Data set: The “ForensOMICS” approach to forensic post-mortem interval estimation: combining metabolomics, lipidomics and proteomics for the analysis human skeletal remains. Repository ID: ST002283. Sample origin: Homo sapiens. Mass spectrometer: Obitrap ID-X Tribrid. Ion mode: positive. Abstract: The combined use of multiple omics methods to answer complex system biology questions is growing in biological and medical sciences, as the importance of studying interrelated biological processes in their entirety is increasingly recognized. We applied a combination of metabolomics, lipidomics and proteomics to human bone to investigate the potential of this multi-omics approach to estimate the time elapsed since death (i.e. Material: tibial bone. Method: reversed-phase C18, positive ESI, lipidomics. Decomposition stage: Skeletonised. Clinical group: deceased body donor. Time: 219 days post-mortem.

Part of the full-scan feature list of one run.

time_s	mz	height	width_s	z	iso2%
8	686.5400	2.7e5	3	-	-
8	730.5664	1.8e5	3	-	-
18	836.5874	5.7e5	6	-	-
18	948.7174	4.7e5	6	-	-
18	822.0708	4.3e5	6	-	-
18	550.4187	4.2e5	6	-	-
18	491.8758	3.6e5	6	-	-
18	902.6274	3.4e5	2	-	-
18	887.6083	3.1e5	5	-	-
18	436.3998	2.8e5	6	-	-
18	627.1015	2.6e5	2	-	-
18	423.3877	2.6e5	6	-	-
18	695.1466	2.4e5	5	-	-
18	924.6394	2.4e5	2	-	-
18	642.4781	2.3e5	6	-	-
18	660.5157	2.3e5	6	-	-
18	651.4837	2.3e5	4	-	-
18	666.4664	2.0e5	6	-	-
18	542.4247	1.8e5	6	-	-
18	849.5977	1.7e5	5	-	-
19	480.3895	2.7e5	7	-	-
19	511.4397	2.5e5	6	-	-
19	379.3616	1.8e5	6	-	-
20	642.5141	2.4e5	16	-	-
21	880.1123	7.2e5	6	-	-
21	1036.7698	6.1e5	5	-	-
21	992.7439	5.8e5	6	-	-
21	1080.7960	5.2e5	6	1	-
21	901.6238	5.0e5	6	-	-
21	1124.8215	4.9e5	6	1	28
21	1008.7387	4.7e5	2	-	-
21	716.5512	4.5e5	6	1	-
21	1168.8480	4.4e5	6	-	-
21	598.4883	4.3e5	6	-	-
21	920.6861	3.7e5	6	-	-
21	1096.7906	3.5e5	6	-	-
21	761.5466	3.5e5	5	-	-
21	888.1094	3.4e5	5	-	-
21	832.6341	3.3e5	6	-	-
21	923.6362	3.3e5	10	-	-
21	702.4992	3.1e5	22	-	-
21	735.0222	3.1e5	7	-	-
21	815.0766	3.0e5	9	-	-
21	837.0892	3.0e5	4	-	-
21	665.7961	2.9e5	5	-	-
21	1184.8422	2.8e5	7	1	-
21	949.7216	2.7e5	6	1	-
21	945.6503	2.5e5	9	-	-
21	555.4656	2.4e5	5	-	-
21	877.6631	2.4e5	14	-	-
21	968.1643	2.3e5	4	-	-
21	673.9979	2.2e5	9	-	-
21	612.5035	2.0e5	9	-	-
21	740.0374	1.9e5	6	-	-
21	859.1016	1.9e5	6	-	-
21	806.0762	1.8e5	11	2	-
21	613.0952	1.8e5	5	-	-
21	642.4442	1.7e5	6	-	-
24	902.1246	5.8e5	3	1	-
24	578.4124	3.8e5	5	-	-
24	448.3373	3.5e5	20	-	-
24	793.0632	3.1e5	3	-	-
24	686.5402	3.0e5	3	-	-
24	569.0685	3.0e5	2	-	-
24	1037.7731	2.7e5	23	-	-
24	656.4532	2.5e5	3	-	-
24	946.1515	2.4e5	3	-	-
24	740.0379	2.2e5	2	-	-
24	718.0236	2.1e5	3	-	-
24	602.4733	2.0e5	3	-	-
24	762.5514	1.9e5	8	-	-
24	607.4573	1.8e5	11	2	-
24	727.5261	1.7e5	8	-	-
24	651.9849	1.6e5	9	-	-
24	827.5870	1.6e5	5	-	-
30	622.4389	2.2e5	12	-	-
36	554.4619	5.7e5	4	-	-
36	563.7368	4.4e5	10	-	-
36	771.0500	3.7e5	4	-	-
36	880.6135	3.7e5	2	-	-
36	805.5718	3.3e5	2	-	-
36	642.1111	3.2e5	3	-	-
36	524.4517	2.8e5	4	-	-
36	695.5095	2.7e5	12	-	-
36	480.4257	2.7e5	4	-	-
36	905.6943	2.7e5	13	-	-
36	783.5611	2.5e5	4	-	-
36	844.5845	2.4e5	4	-	-
36	627.4354	2.2e5	3	-	-
36	877.6636	2.1e5	4	-	-
36	613.0943	2.0e5	3	-	-
36	931.6335	2.0e5	3	1	-
36	629.9719	1.9e5	4	-	-
36	372.2594	1.9e5	7	-	-
36	730.5669	1.9e5	6	-	-
36	378.3304	1.8e5	3	-	-
36	504.3668	1.7e5	4	-	-
36	681.1400	1.7e5	8	-	-
36	525.0424	1.7e5	3	-	-
36	656.4934	1.7e5	3	-	-
36	827.5875	1.7e5	4	1	-
40	739.5361	1.9e5	5	-	-
43	680.4773	4.4e5	2	-	-
43	663.4548	4.3e5	2	-	-
43	713.0088	2.4e5	7	-	-
45	583.7440	2.0e5	6	-	-
45	680.8056	1.7e5	10	-	-
45	509.6983	2.7e5	3	-	-
45	666.1303	2.5e5	4	-	-
45	519.7110	2.5e5	5	-	-
45	705.5121	2.1e5	3	-	-
49	861.6682	3.0e5	3	-	-
49	673.9978	2.2e5	10	-	-
49	740.0371	1.9e5	13	-	-
49	651.9848	1.7e5	9	-	-
49	888.6116	1.7e5	6	-	-
55	728.5872	2.1e5	70	-	-
66	665.7959	1.9e5	12	-	-
67	837.0890	1.7e5	12	-	-
69	469.8628	1.8e5	4	-	-
71	880.1123	4.0e5	12	1	-
71	945.6499	1.8e5	12	-	-
71	835.5843	8.0e5	13	-	-
71	466.4100	7.3e5	12	1	-
71	554.4620	5.2e5	11	1	-
71	843.5816	3.4e5	11	-	-
71	480.3894	3.4e5	9	-	-
71	629.4673	3.3e5	9	2	-
71	858.6006	3.3e5	12	-	-
71	620.4366	3.1e5	11	1	-
71	772.6131	2.7e5	19	-	-
71	511.4395	2.4e5	12	-	-
71	866.5978	1.7e5	12	-	-
72	364.3422	5.2e5	12	1	-
72	505.8910	4.8e5	20	-	-
72	717.5202	4.2e5	9	1	-
72	860.6648	4.1e5	25	1	-
72	469.3607	3.8e5	5	-	-
72	519.3767	3.7e5	8	-	-
72	483.8783	3.6e5	8	2	-
72	638.9722	3.5e5	13	-	-
72	392.3375	3.1e5	10	-	-
72	576.4102	3.0e5	16	-	-
72	690.9958	2.7e5	4	-	-
72	524.4152	2.5e5	7	-	-
72	514.3760	2.4e5	5	-	-
72	480.4258	2.3e5	12	-	-
72	735.0218	2.1e5	12	-	-
72	504.3667	2.0e5	6	-	-
72	463.3428	1.9e5	8	-	-
72	607.4569	1.9e5	4	2	-
72	542.4241	1.7e5	13	-	-
72	967.6634	1.7e5	4	2	-
73	857.5973	7.3e5	23	-	-
73	992.7435	4.6e5	11	-	-
73	497.4241	2.8e5	13	-	-
73	524.4517	2.4e5	12	-	-
73	739.5358	2.3e5	9	2	-
73	695.5097	2.3e5	8	2	-
73	783.5615	2.0e5	5	2	-
73	646.9697	2.0e5	18	-	-
73	686.5401	2.0e5	11	1	-
73	730.5663	2.0e5	4	-	-
73	762.0499	1.7e5	11	-	-
73	640.5349	1.7e5	13	-	-
75	580.4288	4.0e5	11	-	-
75	372.2593	1.6e5	3	-	-
76	627.4355	2.0e5	12	3	-
78	513.8423	3.2e5	4	-	-
81	656.5296	2.2e5	8	-	-
83	924.1381	3.5e5	8	-	-
83	964.7122	2.5e5	6	-	-
83	666.4659	1.7e5	5	-	-
83	651.7893	1.7e5	10	-	-
83	777.5750	1.6e5	13	-	-
83	904.6910	5.0e5	7	-	-
83	902.1248	3.6e5	3	2	-
83	598.4878	3.5e5	5	1	-
83	816.6391	3.2e5	8	-	-
83	642.5141	2.9e5	4	-	-
83	835.6190	2.5e5	3	-	-
83	949.7206	2.3e5	6	-	-
83	804.6028	2.2e5	3	-	-
83	1141.8202	2.0e5	6	-	-
83	700.5557	2.0e5	23	-	-
83	684.5608	1.9e5	9	-	-
83	887.6074	1.8e5	21	-	-
83	921.6889	1.8e5	4	-	-
83	583.7439	1.8e5	5	-	-
83	568.4775	1.8e5	6	-	-
90	581.7017	5.4e5	5	3	-
90	655.0789	2.2e5	6	3	-
91	596.3774	4.3e5	6	3	-
91	625.7281	3.7e5	5	3	-
92	567.0264	6.0e5	5	3	-
92	819.5094	4.9e5	5	2	-
92	640.4034	2.3e5	5	3	-
92	523.0007	7.9e5	7	3	-
92	537.6759	7.9e5	7	3	-
92	552.3512	7.2e5	5	3	-
92	797.4968	6.9e5	5	2	-
92	716.4343	5.5e5	6	2	-
92	611.0525	5.1e5	5	3	-
92	1080.7959	4.4e5	2	1	-
92	478.9748	4.3e5	7	-	-
92	841.5222	4.1e5	5	2	-
92	863.5349	4.0e5	5	2	-
92	1168.8489	3.1e5	5	-	-
92	1124.8231	3.1e5	4	1	-
92	1052.7648	2.8e5	6	-	-
92	885.5479	2.4e5	5	2	-
92	923.6353	2.3e5	2	-	-
92	673.4109	2.3e5	7	-	-
92	1184.8436	2.0e5	5	-	-
92	907.5610	1.7e5	7	2	-
92	782.9749	1.6e5	3	-	-
93	775.4835	6.9e5	5	2	-
93	738.4471	4.8e5	6	-	-
93	493.9846	4.3e5	7	3	-
93	760.4609	3.4e5	4	2	-
93	622.3956	2.5e5	9	-	-
93	600.3816	1.9e5	5	-	-
93	449.6240	2.0e5	6	3	-
95	665.9203	7.3e5	6	2	-
95	493.6503	6.7e5	6	-	-
95	555.3526	5.6e5	6	2	-
95	511.3270	4.8e5	3	2	-
95	533.3400	4.6e5	5	2	-
95	464.2993	3.9e5	6	3	-
95	479.3093	3.8e5	9	3	-
96	694.9229	6.9e5	6	-	-
96	540.3295	6.8e5	5	2	-
96	518.3165	6.5e5	3	2	-
96	489.3141	4.8e5	4	2	-
96	784.4885	4.6e5	5	1	-
96	738.9488	4.6e5	2	-	-
96	710.4474	4.5e5	6	-	-
96	467.3010	4.1e5	6	2	-
96	445.2881	4.1e5	6	2	-
96	423.2751	3.9e5	6	2	-
96	496.3039	3.3e5	5	2	-
96	717.4380	3.0e5	2	-	-
96	828.5146	2.9e5	2	-	-
96	780.4574	2.6e5	6	-	-
96	593.3685	2.5e5	6	-	-
96	392.7491	2.2e5	4	-	-
96	443.2726	1.9e5	4	-	-
96	627.1012	1.9e5	3	-	-
96	872.5407	1.8e5	5	-	-
96	492.8649	1.8e5	6	-	-
96	509.8034	1.7e5	3	-	-
96	692.4052	6.0e5	6	-	-
96	736.4315	4.1e5	5	-	-
96	651.4545	2.5e5	6	-	-
97	401.2620	3.0e5	6	2	-
98	549.3424	3.6e5	5	2	-
98	519.3760	2.7e5	3	-	-
98	421.2594	2.6e5	6	-	-
98	379.2491	2.6e5	4	-	-
98	365.1059	2.1e5	3	-	-
98	597.7506	2.0e5	3	-	-
98	755.9673	2.0e5	3	-	-
98	651.1201	1.9e5	3	-	-
98	483.3036	6.8e5	3	2	-
98	648.3792	6.7e5	5	1	-
98	604.3528	6.6e5	5	1	-
98	505.3168	6.5e5	4	2	-
98	740.4628	6.1e5	6	-	-
98	560.3268	5.1e5	3	1	-
98	516.3008	3.7e5	3	-	-
98	693.4093	2.4e5	5	-	-
98	370.7358	2.0e5	5	-	-
98	615.3817	2.0e5	6	-	-
98	474.2906	2.0e5	6	-	-
99	481.2616	7.6e5	2	-	-
99	816.4936	6.6e5	5	1	-
99	525.2876	5.9e5	2	-	-
99	371.2279	5.7e5	4	-	-
99	569.3132	5.5e5	2	-	-
99	527.3296	5.3e5	5	2	-
99	416.2856	5.0e5	3	-	-
99	372.2595	4.9e5	2	-	-
99	613.3391	4.9e5	3	-	-
99	461.2907	4.3e5	5	2	-
99	860.5190	4.3e5	5	1	-
99	904.5461	4.1e5	3	1	-
99	571.3554	3.9e5	5	2	-
99	439.2775	3.9e5	6	-	-
99	575.4121	3.7e5	3	-	-
99	460.3118	3.6e5	3	-	-
99	504.3377	3.4e5	3	-	-
99	446.2955	3.3e5	4	-	-
99	417.2645	3.2e5	6	2	-
99	472.2750	2.8e5	3	-	-
99	548.3639	2.6e5	3	-	-
99	921.6867	2.5e5	4	-	-
99	992.5978	2.4e5	4	-	-
99	490.3214	2.4e5	5	-	-
99	534.3474	2.3e5	3	-	-
99	586.2276	2.2e5	6	-	-
99	412.2191	1.8e5	4	-	-
99	415.2538	1.8e5	5	-	-
99	446.2599	1.7e5	2	-	-
99	566.4265	1.7e5	3	-	-
101	844.3867	3.8e5	3	2	-
101	439.7793	2.6e5	5	-	-
101	1016.4605	2.4e5	5	2	-
101	733.4521	2.4e5	10	2	-
101	476.2877	1.8e5	2	-	-
101	728.4420	7.1e5	6	1	-
101	684.4156	6.2e5	5	1	-
101	772.4676	5.6e5	5	1	-
101	711.4393	4.0e5	5	1	-
101	689.9279	3.4e5	6	-	-
101	930.4237	3.4e5	5	2	-
101	973.4419	3.0e5	5	2	-
101	887.4047	2.5e5	7	2	-
101	801.3685	2.1e5	6	2	-
101	402.2698	1.8e5	8	-	-
102	667.4130	7.8e5	7	2	-
102	645.9014	7.7e5	7	2	-
102	640.3897	6.2e5	7	-	-
102	490.1972	5.5e5	6	1	-
102	469.2529	1.8e5	4	-	-
104	468.2491	6.5e5	7	-	-
104	689.4260	4.8e5	6	1	-
104	552.3376	3.7e5	5	-	-
104	1184.7101	3.2e5	6	-	-
104	668.4163	3.2e5	3	-	-
104	1098.6657	2.1e5	2	-	-
104	888.4082	2.0e5	7	-	-
104	641.3932	2.0e5	7	-	-
104	763.4705	1.9e5	3	-	-
104	452.2535	2.6e5	4	-	-
106	941.4833	7.7e5	3	-	-
106	857.5965	7.7e5	2	2	-
106	902.1240	7.4e5	3	-	-
106	596.3635	6.6e5	6	-	-
106	764.4695	6.2e5	5	1	-
106	601.4699	6.1e5	2	-	-
106	829.5263	5.8e5	2	-	-
106	624.3897	5.8e5	7	-	-
106	741.4557	5.7e5	5	2	-
106	688.4379	5.4e5	3	-	-
106	580.3633	5.3e5	6	-	-
106	557.4443	4.9e5	2	-	-
106	628.4986	4.9e5	4	-	-
106	531.3865	4.8e5	2	-	-
106	878.6382	4.3e5	3	-	-
106	593.0880	4.3e5	3	-	-
106	816.6385	4.2e5	3	-	-
106	1052.7643	4.2e5	4	-	-
106	749.4067	3.8e5	4	-	-
106	473.3444	3.5e5	3	-	-
106	851.5428	3.3e5	4	2	-
106	949.7181	3.2e5	3	-	-
106	880.6129	3.1e5	5	-	-
106	635.4131	3.0e5	3	-	-
106	905.6945	3.0e5	3	-	-
106	866.0941	3.0e5	3	-	-
106	861.6658	2.8e5	5	-	-
106	383.2693	2.7e5	4	-	-
106	577.3704	2.7e5	5	-	-
106	429.3188	2.6e5	4	-	-
106	597.7507	2.4e5	8	-	-
106	598.4522	2.3e5	4	-	-
106	482.7952	2.2e5	4	-	-
106	464.2851	2.1e5	4	-	-
106	528.4062	2.0e5	6	-	-
106	360.1494	4.2e5	6	-	-
106	470.3494	3.6e5	5	-	-
106	438.7693	3.4e5	5	-	-
106	524.3741	3.2e5	5	-	-
106	800.5585	3.2e5	5	-	-
106	632.8961	3.1e5	5	-	-
106	460.7828	2.7e5	6	-	-
106	438.3424	2.6e5	6	-	-
106	436.3635	2.6e5	4	-	-
106	509.6979	2.6e5	9	-	-
106	817.0346	2.5e5	5	-	-
106	923.6340	2.4e5	6	2	-
106	408.3323	2.4e5	8	-	-
106	702.4561	2.2e5	5	-	-
106	620.4373	2.1e5	6	-	-
106	474.1543	2.0e5	5	-	-
106	428.1490	1.8e5	5	-	-
108	785.5028	6.0e5	7	2	-
108	610.8829	3.6e5	6	-	-
108	830.0310	3.4e5	6	-	-
108	492.3636	2.7e5	6	-	-
108	425.2693	2.5e5	6	-	-
108	763.9923	4.6e5	8	-	-
108	448.2857	2.8e5	4	-	-
108	778.4856	2.7e5	6	1	-
108	665.7962	2.3e5	4	-	-
108	524.7076	2.0e5	5	-	-
108	814.1630	2.0e5	2	-	-
109	1156.6961	7.9e5	6	1	-
109	741.9808	5.2e5	6	-	-
109	807.5153	4.2e5	9	2	-
